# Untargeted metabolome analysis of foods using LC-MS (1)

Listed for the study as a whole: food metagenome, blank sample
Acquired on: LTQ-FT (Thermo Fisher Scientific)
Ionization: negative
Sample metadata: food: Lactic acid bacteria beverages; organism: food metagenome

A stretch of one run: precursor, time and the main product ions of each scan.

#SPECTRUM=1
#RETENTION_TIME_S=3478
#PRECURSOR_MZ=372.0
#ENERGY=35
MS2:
mz 326.2 intensity 4
mz 327.2 intensity 7
mz 336.1 intensity 100
mz 353.3 intensity 31
mz 354.1 intensity 12

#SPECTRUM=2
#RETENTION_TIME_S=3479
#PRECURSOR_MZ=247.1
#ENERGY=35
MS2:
mz 229.1 intensity 100

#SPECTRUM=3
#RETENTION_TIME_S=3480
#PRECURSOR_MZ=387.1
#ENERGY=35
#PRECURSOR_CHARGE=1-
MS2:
mz 341.1 intensity 100
mz 351.1 intensity 6
mz 368.7 intensity 5
mz 369.4 intensity 11

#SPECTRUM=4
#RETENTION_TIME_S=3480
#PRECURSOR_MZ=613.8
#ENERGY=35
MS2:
mz 218.8 intensity 24
mz 226.9 intensity 41
mz 283.2 intensity 33
mz 424.6 intensity 47
mz 459.0 intensity 40
mz 497.1 intensity 97
mz 516.1 intensity 43
mz 517.1 intensity 100
mz 523.0 intensity 43
mz 523.9 intensity 68
mz 541.4 intensity 75
mz 553.2 intensity 52
mz 554.1 intensity 59
mz 565.2 intensity 49
mz 566.9 intensity 66
mz 568.3 intensity 49
mz 570.3 intensity 42
mz 575.8 intensity 75
mz 577.2 intensity 71
mz 582.2 intensity 90
mz 595.3 intensity 63
mz 596.4 intensity 84

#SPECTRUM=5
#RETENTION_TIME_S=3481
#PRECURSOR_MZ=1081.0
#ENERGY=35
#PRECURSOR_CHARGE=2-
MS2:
mz 577.6 intensity 16
mz 678.6 intensity 75
mz 679.4 intensity 15
mz 789.0 intensity 12
mz 1057.1 intensity 15
mz 1059.1 intensity 21
mz 1063.0 intensity 29
mz 1063.8 intensity 14
mz 1065.6 intensity 100
mz 1066.6 intensity 20
mz 1120.7 intensity 13
mz 1132.4 intensity 27
mz 1227.9 intensity 12
mz 1434.3 intensity 16
mz 1434.9 intensity 11
mz 1453.7 intensity 15
mz 1464.6 intensity 35
mz 1465.7 intensity 71
mz 1722.8 intensity 13
mz 1918.4 intensity 11
mz 1971.8 intensity 13
mz 1976.4 intensity 10

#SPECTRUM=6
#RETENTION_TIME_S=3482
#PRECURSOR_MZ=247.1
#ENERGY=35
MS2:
mz 229.2 intensity 100

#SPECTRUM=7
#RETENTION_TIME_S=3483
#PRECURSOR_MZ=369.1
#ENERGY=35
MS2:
mz 323.2 intensity 100
mz 325.2 intensity 11
mz 333.2 intensity 8
mz 341.4 intensity 4
mz 350.1 intensity 7
mz 351.3 intensity 35

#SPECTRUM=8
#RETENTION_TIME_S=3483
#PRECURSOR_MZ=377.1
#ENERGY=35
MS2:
mz 179.1 intensity 4
mz 215.1 intensity 4
mz 233.9 intensity 6
mz 256.7 intensity 6
mz 261.3 intensity 3
mz 297.1 intensity 14
mz 305.0 intensity 4
mz 315.0 intensity 10
mz 317.1 intensity 4
mz 319.4 intensity 6
mz 330.6 intensity 4
mz 331.3 intensity 6
mz 333.3 intensity 7
mz 339.0 intensity 4
mz 341.2 intensity 100
mz 343.3 intensity 7
mz 349.3 intensity 4
mz 358.6 intensity 12
mz 359.3 intensity 14

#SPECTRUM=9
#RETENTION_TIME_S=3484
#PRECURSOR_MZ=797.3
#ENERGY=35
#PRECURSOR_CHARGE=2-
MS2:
mz 395.1 intensity 42
mz 437.3 intensity 39
mz 446.0 intensity 23
mz 456.6 intensity 21
mz 486.2 intensity 45
mz 507.7 intensity 63
mz 513.4 intensity 20
mz 573.8 intensity 84
mz 574.5 intensity 72
mz 669.3 intensity 32
mz 716.5 intensity 100
mz 717.1 intensity 26
mz 736.1 intensity 55
mz 746.3 intensity 34
mz 766.9 intensity 61
mz 778.3 intensity 18
mz 832.1 intensity 34
mz 863.7 intensity 24
mz 875.0 intensity 25
mz 1472.5 intensity 31
mz 1473.5 intensity 51
mz 1516.7 intensity 29

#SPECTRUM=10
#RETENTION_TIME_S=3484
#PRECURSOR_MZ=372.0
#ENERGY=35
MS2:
mz 327.3 intensity 5
mz 336.1 intensity 100
mz 337.3 intensity 4
mz 353.3 intensity 19
mz 354.2 intensity 9

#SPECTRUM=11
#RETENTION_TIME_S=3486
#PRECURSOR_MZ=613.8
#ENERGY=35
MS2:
mz 258.1 intensity 20
mz 273.4 intensity 17
mz 292.9 intensity 20
mz 306.1 intensity 14
mz 425.0 intensity 28
mz 431.5 intensity 24
mz 463.6 intensity 18
mz 497.6 intensity 37
mz 505.2 intensity 54
mz 517.3 intensity 57
mz 518.0 intensity 41
mz 521.2 intensity 53
mz 523.3 intensity 14
mz 527.7 intensity 15
mz 553.1 intensity 38
mz 565.5 intensity 28
mz 570.7 intensity 26
mz 577.2 intensity 52
mz 582.8 intensity 28
mz 591.8 intensity 36
mz 595.8 intensity 100
mz 604.4 intensity 45

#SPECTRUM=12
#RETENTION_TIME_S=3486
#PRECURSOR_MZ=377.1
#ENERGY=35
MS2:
mz 161.2 intensity 8
mz 202.9 intensity 3
mz 215.0 intensity 5
mz 271.0 intensity 4
mz 279.2 intensity 8
mz 287.3 intensity 6
mz 297.2 intensity 14
mz 306.3 intensity 5
mz 323.3 intensity 5
mz 331.1 intensity 6
mz 333.1 intensity 5
mz 341.2 intensity 100
mz 349.2 intensity 5
mz 358.5 intensity 7
mz 359.2 intensity 17
